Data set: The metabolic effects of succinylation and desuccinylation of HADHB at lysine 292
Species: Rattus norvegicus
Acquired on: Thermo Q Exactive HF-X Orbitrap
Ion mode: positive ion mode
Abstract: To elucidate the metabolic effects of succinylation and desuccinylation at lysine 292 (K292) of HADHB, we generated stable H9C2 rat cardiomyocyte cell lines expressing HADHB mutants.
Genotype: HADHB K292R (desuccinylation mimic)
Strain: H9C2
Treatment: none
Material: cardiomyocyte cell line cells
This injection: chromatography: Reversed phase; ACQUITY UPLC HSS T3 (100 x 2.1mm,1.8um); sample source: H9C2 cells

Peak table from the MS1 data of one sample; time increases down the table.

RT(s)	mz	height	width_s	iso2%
36	83.536	1.1e6	4	-
36	171.990	1.0e6	5	-
36	88.510	9.1e5	5	-
36	90.948	8.8e5	9	-
36	521.135	8.5e5	29	-
37	200.765	9.8e6	5	-
37	152.995	1.8e6	5	-
37	307.653	1.5e6	7	-
37	99.014	1.5e6	5	-
37	97.515	1.0e6	5	-
37	360.957	1.0e7	4	-
37	205.438	1.0e7	5	-
37	442.960	6.0e6	3	-
37	135.003	4.6e6	5	-
37	140.068	3.5e6	6	-
37	240.448	3.0e6	2	-
37	237.977	2.6e6	3	-
37	263.147	2.6e6	7	-
37	80.948	1.9e6	3	-
38	299.009	3.6e6	3	-
38	133.097	3.1e6	6	-
38	132.987	2.2e6	5	-
38	572.969	2.1e6	5	-
39	638.515	1.1e7	3	-
39	925.528	5.9e6	3	-
39	646.000	5.9e6	3	-
39	348.990	5.1e6	7	-
39	237.146	2.2e6	5	-
39	283.014	1.9e6	3	-
39	761.515	1.2e7	3	-
39	254.983	1.0e7	4	-
39	776.995	1.0e7	3	-
39	728.002	9.9e6	2	-
39	597.516	9.8e6	3	-
39	843.519	9.5e6	3	-
39	858.992	9.0e6	3	-
39	769.003	8.7e6	2	-
39	810.006	7.1e6	3	-
39	851.011	6.7e6	2	-
39	191.076	6.6e6	4	-
39	556.511	5.9e6	2	-
39	130.086	5.8e6	6	-
39	467.103	5.7e6	6	-
39	75.444	5.6e6	3	-
39	601.091	4.5e6	3	-
39	108.248	4.2e6	4	-
39	165.014	3.9e6	5	-
39	128.748	3.9e6	4	-
39	84.556	3.9e6	3	-
39	87.749	3.8e6	4	-
39	500.992	3.7e6	3	-
39	336.987	3.6e6	4	-
39	418.988	3.1e6	3	-
39	239.090	3.1e6	7	-
39	75.447	2.7e6	3	-
39	128.754	2.6e6	3	-
39	197.079	2.5e6	7	-
39	87.752	2.5e6	4	-
39	177.061	2.5e6	4	-
39	149.255	2.4e6	3	-
39	149.249	2.4e6	3	-
39	156.042	2.2e6	4	-
39	160.181	1.5e6	7	-
40	217.048	1.0e7	7	-
40	239.162	8.8e6	7	-
40	355.083	4.4e6	4	-
40	169.095	4.2e6	4	-
40	325.161	3.1e6	5	-
40	147.162	2.4e6	7	-
40	228.129	2.3e6	6	-
40	181.083	1.9e6	7	-
40	352.984	1.8e6	4	-
41	125.021	6.8e6	7	-
41	156.077	4.1e6	7	-
41	183.062	3.3e6	8	-
41	195.100	3.0e6	7	-
41	111.053	2.8e6	7	-
41	191.104	2.5e6	13	-
41	215.223	2.3e6	5	-
41	155.068	1.8e6	5	-
41	83.022	1.8e6	6	-
41	167.068	1.8e6	6	-
41	309.204	1.7e6	5	-
42	164.008	6.4e6	3	-
42	408.961	4.9e6	5	-
42	304.910	9.7e6	2	-
42	304.827	7.7e6	2	-
42	202.903	7.3e6	2	-
42	238.863	6.2e6	3	-
42	178.009	4.6e6	3	-
43	574.634	1.2e7	4	-
43	376.778	1.1e7	7	-
43	374.779	9.0e6	7	-
43	436.737	7.4e6	7	-
43	518.673	6.9e6	14	-
43	378.777	6.6e6	6	-
43	228.037	6.6e6	5	-
43	432.742	6.2e6	9	-
43	576.634	5.8e6	14	-
43	285.997	5.1e6	15	-
43	264.014	5.0e6	6	-
43	354.779	4.8e6	14	-
43	460.715	4.0e6	13	-
44	662.536	7.3e6	6	-
44	660.535	2.6e6	4	-
44	438.733	2.0e6	7	-
45	666.527	1.1e7	5	-
45	154.880	9.8e6	14	-
45	610.564	9.6e6	5	-
45	216.833	8.3e6	7	-
45	280.093	7.0e6	5	-
45	378.730	5.9e6	6	-
45	568.579	5.6e6	5	-
45	724.481	5.5e6	4	-
45	678.509	5.3e6	4	-
45	684.496	4.8e6	4	-
45	794.420	4.5e6	4	-
45	726.484	4.0e6	4	-
45	708.525	3.8e6	13	-
45	202.857	3.8e6	7	-
45	580.560	3.6e6	4	-
45	765.512	3.6e6	4	-
45	898.363	3.5e6	4	-
45	462.643	3.3e6	4	-
45	902.353	3.1e6	3	-
45	638.517	3.0e6	3	-
45	767.505	2.3e6	4	-
45	287.993	1.2e6	3	-
45	386.714	1.2e7	5	-
45	780.448	1.2e7	4	-
45	566.582	1.2e7	4	-
45	450.666	1.2e7	5	-
45	494.648	1.1e7	5	-
45	624.537	1.1e7	4	-
45	552.607	1.0e7	5	-
45	784.438	1.0e7	4	-
45	562.586	9.4e6	5	-
45	444.672	9.3e6	4	-
45	392.706	9.0e6	6	-
45	680.506	8.9e6	4	-
45	156.877	8.9e6	13	-
45	798.412	8.8e6	4	-
45	436.688	8.6e6	6	-
45	796.418	8.3e6	4	-
45	662.527	8.1e6	5	-
45	682.502	7.9e6	4	-
45	544.619	7.5e6	5	-
45	620.541	7.4e6	4	-
45	334.748	7.1e6	5	-
45	114.893	7.0e6	7	-
45	668.521	6.9e6	5	-
45	502.633	6.6e6	4	-
45	276.788	6.6e6	6	-
45	800.409	6.5e6	4	-
45	778.452	6.2e6	5	-
45	626.532	5.6e6	4	-
45	722.486	5.5e6	4	-
45	404.686	5.4e6	4	-
45	510.621	5.1e6	4	-
45	588.615	5.1e6	4	-
45	612.563	4.9e6	4	-
45	706.527	4.8e6	12	-
45	704.537	4.7e6	13	-
45	786.434	4.6e6	5	-
45	464.642	4.5e6	4	-
45	288.768	4.3e6	4	-
45	738.455	4.2e6	4	-
45	614.555	4.0e6	4	-
45	286.772	4.0e6	4	-
45	582.555	3.9e6	4	-
45	320.770	3.7e6	4	-
45	840.405	3.6e6	4	-
45	896.357	3.5e6	3	-
45	900.360	3.5e6	3	-
45	406.683	3.5e6	4	-
45	956.321	3.3e6	4	-
45	554.599	3.2e6	4	-
45	522.601	3.2e6	4	-
45	560.591	3.1e6	4	-
45	763.517	3.1e6	5	-
45	346.727	3.1e6	4	-
45	702.541	3.0e6	13	-
45	880.397	3.0e6	4	-
45	524.600	2.7e6	4	-
45	824.450	2.7e6	5	-
45	496.644	2.6e6	6	-
45	394.702	2.5e6	4	-
45	290.766	2.4e6	4	-
45	334.794	2.4e6	13	-
45	287.900	2.3e6	17	-
45	345.859	2.3e6	16	-
45	458.943	2.3e6	7	-
45	854.376	2.0e6	3	-
45	348.725	2.0e6	3	-
45	696.474	1.9e6	3	-
45	401.821	1.8e6	14	-
46	277.063	6.0e6	4	-
46	750.513	5.1e6	13	-
46	341.028	4.3e6	5	-
46	474.692	4.2e6	13	-
46	864.437	4.1e6	13	-
46	285.903	4.0e6	16	-
46	447.839	3.9e6	6	-
46	398.987	3.6e6	5	-
46	452.661	3.4e6	6	-
46	180.148	3.3e6	6	-
46	299.044	2.9e6	8	-
46	387.883	2.9e6	16	-
46	332.797	2.9e6	12	-
46	882.406	2.8e6	4	-
46	694.544	2.6e6	12	-
46	350.987	2.6e6	6	-
46	940.364	2.5e6	13	-
46	219.027	2.5e6	6	-
46	416.732	2.5e6	13	-
46	456.945	2.4e6	4	-
46	248.999	2.4e6	16	-
46	392.752	2.3e6	13	-
46	926.390	2.0e6	5	-
46	438.683	1.8e6	4	-
46	519.733	1.8e6	4	-
46	158.875	1.5e6	5	-
46	455.819	1.3e6	5	-
47	516.677	9.5e6	13	-
47	214.006	9.2e6	6	-
47	271.965	8.9e6	9	-
47	176.041	7.3e6	4	-
47	265.112	7.1e6	3	-
47	634.591	6.5e6	12	-
47	170.033	6.1e6	4	-
47	181.930	4.8e6	14	-
47	274.839	4.6e6	14	-
47	472.694	4.2e6	6	-
47	329.923	4.1e6	15	-
47	249.983	4.1e6	5	-
47	276.836	3.2e6	8	-
47	221.988	2.8e6	16	-
47	389.879	2.7e6	14	-
47	563.754	2.4e6	4	-
47	331.920	2.4e6	17	-
47	400.984	2.4e6	5	-
47	445.842	2.3e6	16	-
47	623.708	2.3e6	4	-
47	244.080	2.2e6	3	-
47	337.906	1.9e6	4	-
47	461.775	1.9e6	7	-
47	364.917	1.9e6	6	-
47	452.710	1.8e6	10	-
47	449.833	1.8e6	4	-
47	401.913	1.7e6	8	-
47	482.830	1.5e6	5	-
48	632.597	1.1e7	15	-
48	160.034	1.0e7	5	-
48	374.038	8.9e6	3	-
48	688.562	8.7e6	13	-
48	330.074	8.1e6	3	-
48	352.055	7.3e6	3	-
48	648.573	7.2e6	13	-
48	646.586	5.2e6	13	-
48	431.995	5.2e6	3	-
48	114.066	5.0e6	4	-
48	356.774	4.6e6	14	-
48	132.987	3.7e6	3	-
48	226.045	3.7e6	3	-
48	592.607	3.1e6	6	-
48	505.799	2.9e6	5	-
48	273.963	2.8e6	12	-
48	100.917	2.4e6	13	-
48	862.435	2.3e6	10	-
48	768.487	1.8e6	12	-
48	552.648	1.6e6	4	-
48	123.972	1.0e7	14	-
48	162.050	9.9e6	4	-
48	628.614	7.6e6	13	-
48	179.934	6.4e6	14	-
48	174.014	6.1e6	4	-
48	197.041	5.4e6	4	-
48	156.063	4.0e6	4	-
48	153.077	3.7e6	4	-
48	644.585	3.3e6	13	-
48	218.138	2.8e6	4	-
48	343.862	2.8e6	16	-
48	152.032	1.5e6	6	-
49	412.761	1.0e7	10	-
49	176.066	8.4e6	4	-
49	354.799	8.3e6	11	-
49	352.801	8.0e6	11	-
49	510.701	7.7e6	14	-
49	282.909	7.0e6	10	-
49	528.675	5.6e6	10	-
49	356.799	5.0e6	11	-
49	139.146	4.9e6	5	-
49	129.052	4.6e6	14	-
49	400.778	4.5e6	13	-
49	304.827	4.5e6	6	-
49	217.105	4.4e6	21	-
49	308.878	3.6e6	4	-
49	183.110	3.5e6	4	-
49	342.821	3.2e6	13	-
49	526.677	3.2e6	13	-
49	86.097	2.7e6	5	-
49	328.935	2.7e6	10	-
49	306.889	2.5e6	7	-
49	159.028	2.4e6	14	-
49	820.462	2.4e6	13	-
49	240.859	2.4e6	13	-
49	726.590	2.1e6	7	-
49	246.868	2.0e6	10	-
49	284.907	1.9e6	11	-
49	284.859	1.8e6	11	-
50	538.745	9.4e6	7	-
50	596.699	8.9e6	10	-
50	246.933	7.7e6	7	-
50	560.788	7.6e6	5	-
50	534.748	6.9e6	7	-
50	304.890	6.8e6	7	-
50	414.756	6.6e6	10	-
50	654.658	6.5e6	10	-
50	173.078	6.4e6	7	-
50	302.829	6.2e6	8	-
50	652.664	6.2e6	10	-
50	408.958	5.8e6	4	-
50	472.712	5.8e6	9	-
50	712.617	5.6e6	10	-
50	262.924	5.5e6	6	-
50	318.886	5.5e6	6	-
50	558.792	5.1e6	4	-
50	592.706	5.0e6	6	-
50	434.803	4.8e6	7	-
50	678.701	4.7e6	4	-
50	656.654	4.7e6	9	-
50	378.844	4.6e6	5	-
50	562.786	4.4e6	5	-
50	612.673	4.0e6	6	-
50	482.780	3.6e6	4	-
50	728.583	3.4e6	7	-
50	217.006	3.3e6	4	-
50	794.612	2.9e6	9	-
50	180.922	2.7e6	7	-
50	774.561	2.7e6	4	-
50	357.260	2.6e6	16	-
50	490.961	2.3e6	3	-
50	788.539	1.8e6	8	-
51	296.838	1.1e7	11	-
51	442.876	1.1e7	5	-
51	480.784	1.1e7	7	-
51	422.826	9.4e6	7	-
51	384.917	9.4e6	5	-
51	120.966	8.5e6	7	-
51	594.704	8.4e6	7	-
51	502.831	7.8e6	6	-
51	500.836	6.4e6	4	-
51	436.804	6.3e6	4	-
51	178.925	5.9e6	7	-
51	618.748	5.8e6	4	-
51	364.866	5.8e6	7	-
51	351.002	5.5e6	3	-
51	376.846	5.2e6	5	-
51	710.616	5.0e6	7	-
51	552.720	4.9e6	7	-
51	494.761	4.9e6	7	-
51	468.717	4.8e6	11	-
51	298.836	4.4e6	10	-
51	676.701	4.4e6	5	-
51	714.613	4.3e6	6	-
51	610.673	4.3e6	8	-
51	320.884	4.3e6	4	-
51	620.744	4.0e6	5	-
51	540.740	3.7e6	7	-
51	274.965	3.5e6	4	-
51	492.764	3.4e6	10	-
51	524.878	3.3e6	4	-
51	736.661	3.3e6	6	-
51	550.722	3.3e6	10	-
51	224.951	3.2e6	8	-
51	616.752	3.2e6	4	-
51	670.626	3.0e6	6	-
51	526.871	2.9e6	4	-
51	299.008	2.9e6	3	-
51	310.875	2.9e6	5	-
51	362.848	2.8e6	6	-
51	832.513	2.7e6	7	-
51	250.920	2.5e6	4	-
51	438.798	2.4e6	4	-
51	634.720	2.4e6	4	-
51	672.618	2.3e6	7	-
51	716.602	2.3e6	7	-
51	796.611	2.2e6	3	-
51	201.089	2.2e6	15	-
51	252.917	1.9e6	4	-
51	694.672	1.8e6	5	-
51	576.757	1.8e6	4	-
51	428.731	1.5e6	8	-
51	476.789	1.1e7	7	-
51	470.716	7.5e6	11	-
51	410.758	5.8e6	11	-
51	586.631	4.8e6	13	-
51	598.693	4.4e6	10	-
51	554.714	4.0e6	6	-
51	240.877	3.7e6	10	-
